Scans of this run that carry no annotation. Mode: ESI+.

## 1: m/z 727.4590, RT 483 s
727.4615:999 725.5248:19 724.5124:25 723.5092:18 641.3542:21 560.6450:24 503.3704:14 458.2833:18 419.1827:26 401.2287:18 398.1960:20 387.1968:19 387.1655:18 385.2093:13 375.2639:27 366.1270:13 365.2233:13 337.1069:17 272.1694:18 249.2181:14 184.0731:44

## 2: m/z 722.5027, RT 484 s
722.5035:999 705.4800:172 439.2206:150 419.1977:180 375.2606:118 373.2675:162 291.2308:231 247.2114:93 184.0759:212 121.0617:108 99.0472:140

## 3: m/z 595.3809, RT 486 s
595.3817:999 592.4333:10 575.4025:16 554.2766:12 553.2826:58 510.2773:10 509.2692:37 478.1505:11 347.1665:10 337.1115:10 333.1628:11 315.1767:11 301.1416:16 251.1281:10 243.1184:11 227.1290:12 214.1228:10 209.1888:20 199.0979:14 171.0651:15 156.0767:12 142.0614:10

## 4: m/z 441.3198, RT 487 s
423.2628:27 410.2831:33 352.8778:29 349.2484:27 336.1752:28 334.2236:28 316.1837:53 315.1809:105 251.1943:29 250.1878:53 249.1842:132 237.2195:50 236.2070:30 235.2009:38 235.1660:43 233.1888:32 232.1762:172 231.1725:999 209.1894:119 204.1275:32 139.1471:27 121.0656:28

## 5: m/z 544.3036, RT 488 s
544.3045:999 530.3712:149 529.3708:434 475.2134:54 460.2162:85 443.3522:54 421.1896:60 420.1803:291 406.1690:81 353.1208:72 350.1115:60 346.0744:60 339.1943:87 337.1853:60 337.1116:69 335.1818:62 334.1714:69 333.1691:56 325.0657:55 300.0622:64 209.1913:116 177.1128:69

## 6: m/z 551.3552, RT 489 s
551.3561:999 549.3034:11 512.3079:10 509.3008:11 490.2529:10 465.2415:34 425.2077:19 307.0961:11 303.1357:14 229.0543:10 215.0886:12 214.1227:20 208.2196:11 202.1037:11 200.1033:15 199.0950:17 186.0879:17 171.0621:14 170.0943:12 142.0566:18 138.9853:10 126.0649:10

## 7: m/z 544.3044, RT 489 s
544.3057:999 530.3708:72 529.3727:333 460.2148:94 458.2321:151 421.1821:128 420.1803:501 403.2321:98 391.1550:65 390.1370:64 376.1236:60 341.1060:75 339.2195:101 337.1422:85 337.1041:141 336.0851:61 334.1095:65 333.1684:117 332.1251:70 209.1921:87 147.0791:79 133.0855:77

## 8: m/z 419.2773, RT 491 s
419.2766:999 402.2736:14 401.3020:13 398.2769:14 383.2576:23 380.2229:15 333.1655:24 315.7020:17 296.7260:14 293.1370:49 290.2797:14 262.1090:14 210.1950:63 209.1908:206 197.1526:23 195.1763:18 171.0590:15 153.1233:14 142.0561:18 132.0334:16 112.0460:16 51.0223:15

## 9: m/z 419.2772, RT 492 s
419.2778:999 417.2941:23 381.2089:17 333.1652:22 293.1402:74 282.7898:17 263.2052:16 262.1479:17 256.0305:16 240.1200:16 239.0333:19 236.2771:16 223.2016:18 219.1469:18 210.1899:57 209.1901:288 172.0301:16 171.0576:18 153.1328:20 142.0651:32 136.0491:16 127.0763:17

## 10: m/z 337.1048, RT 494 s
337.1049:999 335.2576:74 335.1860:77 335.1268:63 334.3443:39 334.1780:50 304.2311:34 293.1858:73 289.2095:50 263.1212:53 193.1631:45 137.0951:43 98.9758:52

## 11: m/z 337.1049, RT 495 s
337.1055:999 335.2892:59 335.1857:104 335.1501:31 334.1814:43 323.7377:53 317.2644:96 317.0985:53 295.2113:36 294.1630:34 291.1683:53 191.1107:31 149.1345:39 147.1201:40 145.0332:53 137.1322:47

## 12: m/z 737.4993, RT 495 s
737.4998:999 524.2983:57 443.2102:55 434.3454:50 427.2385:53 414.2570:58 412.2608:60 395.2570:50 341.2959:73 338.1022:48 337.1067:66 333.1700:107 255.1084:81 237.0108:48 185.0802:53 184.0737:355 173.1326:71 168.0822:118

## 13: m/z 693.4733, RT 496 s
693.4765:999 549.4934:56 509.4677:42 483.6897:56 471.0929:55 409.2336:39 399.2126:78 395.2590:58 385.1938:39 349.1780:107 305.0157:56 184.0781:42 166.1419:60

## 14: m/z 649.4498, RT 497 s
649.4492:999 631.4388:36 605.3576:59 563.2644:37 475.2500:44 375.2527:73 373.2731:39 365.2331:51 365.1317:52 363.1920:43 363.1480:42 355.2618:54 349.1699:56 339.1149:59 338.1126:69 337.1040:276 333.1718:72 323.2565:40 319.2206:40 318.2082:54 201.0394:63 184.0739:36

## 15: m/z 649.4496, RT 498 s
649.4491:999 645.4998:33 441.3025:48 392.2926:52 385.2511:31 378.2346:30 341.2613:33 338.1601:37 337.1056:204 335.1836:30 323.2477:91 311.2604:34 298.2388:62 276.1206:47 243.0596:50 209.0871:46 184.0759:67

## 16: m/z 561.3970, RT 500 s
561.3969:999 543.3942:55 459.1733:63 438.1873:63 433.1728:42 423.2362:46 423.1759:58 405.1591:57 338.1135:46 337.1058:70 324.2557:47 323.2593:110 323.2192:51 322.2381:48 315.1679:46 300.0507:50 297.2406:60 288.2702:107 284.2666:46 282.2583:46 275.2594:47 147.0812:49

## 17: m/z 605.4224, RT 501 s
605.4250:999 587.4327:59 525.2745:69 381.2401:84 376.2412:81 337.0997:226 335.1532:109 334.1681:88 333.1678:320 331.2330:109 321.2477:59 317.1682:73 315.1698:67 311.2611:128 309.2797:84 307.2601:77 298.2387:100 297.2395:181 291.1143:78 223.2316:88 184.0811:85 151.1024:77

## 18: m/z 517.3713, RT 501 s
517.3699:999 376.3013:34 309.2776:35 307.2287:63 299.1961:55 298.2414:45 297.2408:734 295.2261:69 294.2784:73 293.2428:46 293.2052:50 251.1683:35 233.1632:34 233.1389:32 231.1762:46 228.1404:35 223.2081:67 203.0096:32 188.0317:32 137.1332:43 131.0892:33 113.0568:32

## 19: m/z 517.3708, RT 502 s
517.3707:999 499.3763:34 497.3821:30 469.0100:31 362.7907:31 315.1796:29 309.2847:35 298.2460:272 297.2400:782 295.2258:56 294.2785:84 294.2408:32 294.2041:28 293.2464:63 292.2629:104 291.7388:28 283.2311:36 264.2160:31 223.2074:96 147.0810:35 137.1392:28 126.1342:30

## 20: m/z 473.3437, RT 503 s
473.3457:999 471.2778:34 371.7855:60 371.2798:53 371.2335:35 363.2861:39 324.7584:36 275.1829:33 260.1892:35 254.2630:33 254.2154:41 253.2193:60 252.2339:47 251.1978:64 251.1060:55 249.2199:50 249.1840:89 249.1507:48 245.1877:164 239.1994:64 238.2130:36 223.2080:140

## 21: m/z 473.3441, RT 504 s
473.3439:999 455.3326:61 453.2765:64 398.2824:64 365.2679:68 357.2356:74 315.1546:68 267.1948:77 258.1795:65 254.2170:88 253.2134:177 251.1964:148 250.2135:69 249.1857:90 247.2050:68 245.1833:158 239.2043:70 238.1268:64 225.0815:57 224.2005:54 223.2052:232 177.0773:73

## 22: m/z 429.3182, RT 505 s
429.3186:999 426.2625:40 409.2747:29 371.2347:27 370.1278:30 369.1165:40 299.2044:40 283.2142:42 282.0908:38 251.1467:39 249.1644:37 243.1013:34 237.1122:32 235.0677:63 224.2112:82 223.2065:316 210.2015:30 209.1906:149 184.0695:27 157.1044:29 149.0959:30 112.1238:38

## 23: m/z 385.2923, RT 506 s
385.2916:999 383.2621:69 383.2156:55 345.2081:23 315.1622:26 277.1321:34 265.2184:34 255.1174:40 223.2047:23 204.0825:31 203.9714:29 181.0501:35 179.1191:25 167.0784:35 153.0541:29 131.0911:36 105.0167:36

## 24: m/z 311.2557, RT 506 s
311.2543:999 309.2806:141 309.2370:122 309.2028:66 291.2684:96 269.2856:48 256.1190:80 255.1254:92 251.2035:45 238.1140:71 237.1106:163 225.2531:51 209.1207:126 194.1562:50 191.1059:49 167.1015:58 165.1687:54 153.0541:41 152.0789:48 125.1329:47 111.0438:64 95.0851:49

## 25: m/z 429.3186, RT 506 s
429.3189:999 427.3158:101 427.2770:55 427.2430:187 426.3296:102 411.3046:76 409.3204:58 369.1152:118 263.1877:80 251.1338:83 231.1746:95 224.2137:99 223.2061:252 221.1440:127 209.1891:187 180.9620:99 153.1225:76 133.1032:73 101.0681:93

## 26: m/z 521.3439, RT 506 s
521.3431:437 519.8332:69 395.4769:43 381.1923:27 315.1794:27 313.2119:72 312.2633:41 311.2530:67 302.1994:27 301.1390:85 299.1982:31 299.1612:27 298.2423:156 297.2400:999 293.1471:29 287.1893:29 251.1905:39 235.1650:61 223.2049:104 184.0767:44

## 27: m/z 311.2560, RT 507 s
311.2546:999 309.2760:100 309.2419:90 309.2045:73 309.1373:34 293.1718:49 291.2721:79 267.2060:27 265.1939:33 255.1240:127 237.1111:181 225.1639:34 209.1166:130 191.1106:27 181.1267:32 175.1219:27 163.1116:38 153.0564:52 135.0556:34 133.1020:34 111.1145:28 100.0650:33

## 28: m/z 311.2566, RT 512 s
311.2573:999 309.2757:49 309.2381:64 309.2021:27 294.2507:25 294.1521:19 293.1701:18 291.2654:32 290.7274:20 269.1900:20 263.2362:18 255.1256:73 254.2317:23 237.1126:77 209.1202:112 185.1324:18 181.9403:21 163.0773:21 153.0525:58 146.0168:20 145.1002:23 123.1169:19

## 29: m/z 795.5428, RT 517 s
795.5438:999 793.6411:266 792.5910:63 612.5684:47 611.5538:44 569.2837:44 385.2253:60 337.1088:52 211.0417:74 186.0814:43 185.0756:98 184.0739:825

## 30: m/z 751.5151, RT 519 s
751.5172:999 749.6141:92 747.5797:77 660.8553:60 653.6967:69 612.5455:54 611.5355:88 563.5546:81 554.4233:67 530.2758:75 463.2680:46 455.2310:48 439.2891:59 431.2053:63 337.1052:61 325.2142:60 311.2547:65 248.7641:67 211.1545:60 185.0846:59 184.0729:187 168.0783:86

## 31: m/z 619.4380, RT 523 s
619.4388:999 586.3215:26 482.8329:39 458.6750:33 458.3229:29 399.2166:34 384.2658:27 351.2064:38 345.2438:28 341.2852:36 341.1806:49 337.0998:51 335.1735:44 334.1747:33 333.1654:149 330.1424:33 329.1830:26 322.1654:34 319.2297:32 312.2620:54 311.2577:246 184.0721:44

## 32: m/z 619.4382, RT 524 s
619.4388:999 617.5141:65 617.3035:58 616.3961:72 500.3027:64 474.2975:59 467.8142:55 376.2632:78 355.2755:81 341.2513:96 341.1806:90 337.1040:55 334.1713:120 333.2711:44 333.1671:94 329.2518:61 317.1897:50 312.2632:117 311.2550:233 311.1957:43 245.0796:53 154.0850:64

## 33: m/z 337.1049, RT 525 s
337.1042:999 335.2915:91 335.2539:70 328.2556:73 324.1895:62 320.2975:129 319.2930:93 319.2134:93 318.2938:76 302.2909:50 279.2273:51 259.1495:66 256.1328:81 249.1228:53 239.0921:55 228.1023:52 227.0935:90 189.1135:66 181.1475:62 145.0598:65 135.1178:60 121.0987:55

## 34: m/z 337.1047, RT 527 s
337.1043:999 335.2953:68 335.1843:90 321.2722:244 320.2961:132 319.2918:60 319.2222:50 317.2827:100 303.2760:81 294.1764:56 291.2656:58 277.2047:68 268.1367:59 225.0718:74 217.1158:65 214.1038:74 149.1384:77

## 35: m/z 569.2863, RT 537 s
569.2869:999 567.3492:113 557.6633:64 432.1506:50 382.1649:62 349.0665:58 340.7306:64 337.2301:58 335.2874:83 334.2710:100 333.2716:74 333.1657:299 331.2575:82 317.2389:58 312.2688:48 311.2578:155 304.7483:61 301.2104:74 297.2315:59 259.2030:48 234.0904:61 152.1579:61

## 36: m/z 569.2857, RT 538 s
569.2862:999 567.5245:65 567.3128:108 567.2711:63 475.8186:63 408.3281:65 337.3072:212 337.1038:123 334.2764:84 334.1730:76 333.2769:72 333.2394:72 333.1664:141 331.2639:65 319.0674:65 311.2556:98 310.0417:90 237.2200:95 237.0299:62 216.1368:65 211.1139:70 184.0728:61

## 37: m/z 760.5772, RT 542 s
760.5750:341 709.5261:80 577.5089:76 529.3575:62 480.3138:85 470.2953:53 447.2494:54 427.2418:55 413.2755:60 369.3064:85 365.1402:59 361.2448:59 333.1614:64 314.1656:77 299.1411:53 205.0854:95 185.0760:53 184.0744:991 169.0653:76 168.0788:999 150.0667:64 124.9991:112

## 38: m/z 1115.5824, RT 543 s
1115.5841:50 842.9281:23 574.3550:20 572.2983:22 571.2942:155 570.2894:337 569.2864:999 548.3061:51 547.3088:41 433.1663:29 432.1506:46 191.0726:34

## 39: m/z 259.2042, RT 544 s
259.2045:999 257.2659:475 257.1594:67 243.2108:49 215.2011:62 191.1401:58 189.1280:63 187.1427:57 187.1122:47 185.1709:75 183.1120:63 181.1604:114 179.1461:62 147.1196:46 144.0910:117 117.0735:47 109.0704:64

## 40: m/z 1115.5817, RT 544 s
1115.5795:44 574.1227:78 571.2968:197 570.2881:410 569.2867:999 567.2686:59 548.3040:82 547.3123:76 407.1990:50 322.0973:55 303.0867:40 204.0934:57

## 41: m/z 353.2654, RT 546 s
353.2634:190 351.2222:98 350.3084:67 339.3469:59 338.3418:999 333.2997:51 332.3046:76 331.3015:212 321.3171:184 313.2947:115 303.3056:124 298.3145:42 267.0944:46 254.9624:44 246.2325:55 184.0732:53 175.0666:47 170.1519:66 139.1025:47 114.0938:47 109.0642:42 99.0610:60

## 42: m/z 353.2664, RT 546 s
353.2659:759 338.3438:999 333.2953:194 332.3059:124 331.3037:176 321.3148:256 313.2977:92 303.3059:100 295.2866:75 263.2021:98 241.1166:74 203.1854:75 184.0820:76 163.1501:76 149.1347:94 149.0947:89 137.0555:83 135.1259:120 131.0852:129 125.0955:93 97.1013:74 97.0601:87

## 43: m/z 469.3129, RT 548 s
469.3145:999 467.2786:46 466.2819:31 307.2053:37 260.2050:50 259.2078:87 237.2239:137 235.2066:32 233.0733:38 232.1716:38 231.1714:39 191.0682:49 169.1081:35 150.0384:46

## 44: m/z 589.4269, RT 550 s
589.4276:999 433.3179:78 412.3684:97 343.1939:126 341.2496:102 340.6756:80 339.2932:111 338.1041:133 337.3131:158 337.2737:307 337.1044:283 334.1707:80 329.2347:71 327.2204:74 321.2790:125 307.2542:66 301.1470:73 295.1488:74 204.1523:71 195.1558:84 184.0795:78 166.1343:96

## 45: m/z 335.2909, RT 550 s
333.3343:57 333.2741:326 333.2449:207 333.1683:999 319.2968:64 317.2839:70 315.2344:85 297.3164:76 295.1682:58 293.1675:125 292.2637:77 273.2585:64 224.1252:67 177.1221:65 150.0653:79 135.0796:70 121.0642:76 111.1165:60 107.0898:85

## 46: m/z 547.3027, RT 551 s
547.3039:407 545.4002:999 545.2871:95 490.2321:104 425.1939:183 424.1888:176 423.1780:752 422.1700:123 421.1679:138 395.1468:106 355.1158:108 339.0832:137 325.0732:106 301.1476:110 301.0734:92 299.0529:346 297.2395:108 289.0705:230 287.0563:381 274.0421:104 263.2403:115 133.0616:88

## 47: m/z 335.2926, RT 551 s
335.2916:315 333.3382:100 333.2753:226 333.2397:192 333.1688:999 332.3314:91 320.2987:64 319.2992:90 319.2648:74 317.2806:96 313.2148:45 297.2209:68 295.2105:75 293.7051:50 293.1666:94 274.2303:198 221.1144:54 150.1393:53 150.0602:135 140.0282:68

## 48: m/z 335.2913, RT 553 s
335.2944:394 333.2737:216 333.1676:999 333.1248:71 319.3240:82 319.2928:205 317.2809:82 317.2486:130 315.2318:87 293.1762:93 291.2613:71 287.2433:134 274.2283:128 271.2085:128 221.1177:112 202.1686:108 193.1961:106 189.1321:108 175.1139:125 149.0222:84 92.9697:110

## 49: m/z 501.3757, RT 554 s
501.3776:999 460.7899:55 361.2893:46 286.2727:34 274.2254:34 267.2281:60 263.2380:75 261.1186:48 253.1447:32 252.2382:139 251.2369:714 249.2256:159 245.0108:51 237.2182:64 233.2328:46 197.0854:39 163.1077:40 155.1111:43 123.1170:73

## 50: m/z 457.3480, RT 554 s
457.3516:999 455.3557:31 416.2790:55 413.2534:49 279.0864:48 251.2365:192 245.1547:42 237.2166:84 210.1913:32 209.1895:49 209.0815:46 207.1349:37 142.9308:47

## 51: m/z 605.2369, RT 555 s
605.2388:999 603.4041:140 603.2248:389 550.2609:101 529.2276:221 528.2101:122 527.2039:155 502.2320:93 501.2295:208 500.2179:322 499.2110:154 498.2041:103 485.2323:101 474.2274:99 446.2434:117 359.2963:111 355.2603:138 355.2228:92 354.2656:93 353.2647:131 273.2176:124 252.2323:106

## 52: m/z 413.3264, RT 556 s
413.3245:999 411.1750:38 404.3420:111 399.3214:55 395.4856:50 395.3291:38 383.3385:49 381.3105:58 367.2894:48 353.2882:64 335.8361:48 297.2349:36 288.2206:83 287.2410:37 273.2248:44 251.2369:36 237.1593:41 227.1377:47 210.1092:69 186.0216:50 163.1168:41 95.0853:50

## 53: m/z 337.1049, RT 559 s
337.1062:999 335.2913:124 335.2202:509 335.1752:160 335.1279:48 321.2854:51 304.7416:73 286.6964:71 277.2183:48 276.2367:69 193.1134:46 168.0269:44 149.0274:65

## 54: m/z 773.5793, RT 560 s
773.5754:143 771.4926:35 756.6087:37 744.5279:37 742.5349:37 724.5480:56 603.5426:35 591.5765:72 574.4623:41 459.2847:79 440.3185:34 397.2734:35 370.2767:52 369.2961:36 188.1192:53 186.0765:43 185.0767:144 184.0739:999 168.0825:58 124.9995:43

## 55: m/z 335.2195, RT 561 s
335.2208:999 333.2813:130 333.2435:32 333.1687:148 315.1559:23 308.2932:34 293.1795:27 285.1360:36 274.2270:45 261.1852:34 224.0874:26 223.0970:55 208.1223:38 189.1626:40 149.0261:56 126.0919:34

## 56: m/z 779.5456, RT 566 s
779.5483:999 777.6041:117 776.6217:137 775.6382:115 775.6010:72 743.5655:61 637.5590:63 599.5102:99 592.5822:73 500.2778:47 477.3554:81 413.2681:47 381.3334:63 361.2673:75 207.1744:46 185.0794:108 184.0745:868 168.0789:71 149.0191:57 124.9973:56

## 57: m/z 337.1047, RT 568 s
337.1057:999 335.2911:96 335.2623:53 335.2126:96 335.1865:74 321.3210:86 317.0992:45 293.1633:64 278.1002:68 149.1309:97 149.0194:49

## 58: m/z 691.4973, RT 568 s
691.4937:999 656.6165:58 603.7236:103 568.8914:83 550.5321:76 550.4881:215 549.4866:132 548.4768:84 523.4637:113 373.2886:59 365.1307:54 312.3012:63 311.2573:114 185.0759:72 184.0743:664 169.8406:94 156.0684:85

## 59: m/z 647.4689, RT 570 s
647.4697:999 644.6423:52 644.5774:50 644.3943:63 640.8452:49 413.2995:49 365.2678:59 339.2874:52 337.1022:91 311.2661:73 295.1641:88 184.0769:144

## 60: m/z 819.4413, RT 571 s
819.4463:287 816.6792:97 816.5768:195 816.5414:82 815.6120:72 737.3736:72 683.3229:100 682.3005:101 594.9166:73 569.2593:95 548.3180:86 547.2990:80 485.2873:75 465.2251:82 409.1660:70 357.1034:62 199.0843:76 185.0783:82 184.0731:999 168.0773:103 143.0901:81 125.0040:103

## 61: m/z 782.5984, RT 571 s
782.5886:367 780.5198:49 779.6889:49 779.6272:59 779.5639:83 754.2920:74 752.5527:56 580.8557:82 502.2834:130 381.2904:75 361.2828:52 338.1070:74 337.1110:59 195.0034:72 186.0775:50 185.0770:100 184.0742:999 176.1419:86 168.0803:58 147.1172:75 124.9998:101 98.9835:50

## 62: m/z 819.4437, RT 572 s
819.4430:82 817.4418:54 738.3680:60 725.3510:53 683.3248:70 611.2291:42 545.2941:45 423.1848:90 323.9134:47 308.0974:47 289.0745:101 249.1843:48 231.0937:55 223.1425:51 220.0163:45 205.0857:41 185.0747:99 184.0749:999 180.0755:47 168.0788:149 146.9833:54 109.0980:104

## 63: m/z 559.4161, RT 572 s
559.4174:999 557.4192:45 552.3970:63 373.1120:42 337.2032:50 323.2097:60 220.1963:82 184.0757:41

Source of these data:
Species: Tunicata
Instrument: Bruker Maxis qTOF
Preparation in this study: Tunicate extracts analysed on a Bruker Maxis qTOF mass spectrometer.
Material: tunicate extract
Method: Bruker Maxis qTOF
Setting: South Africa marine collection
Study: South African Tunicate Collection
Repository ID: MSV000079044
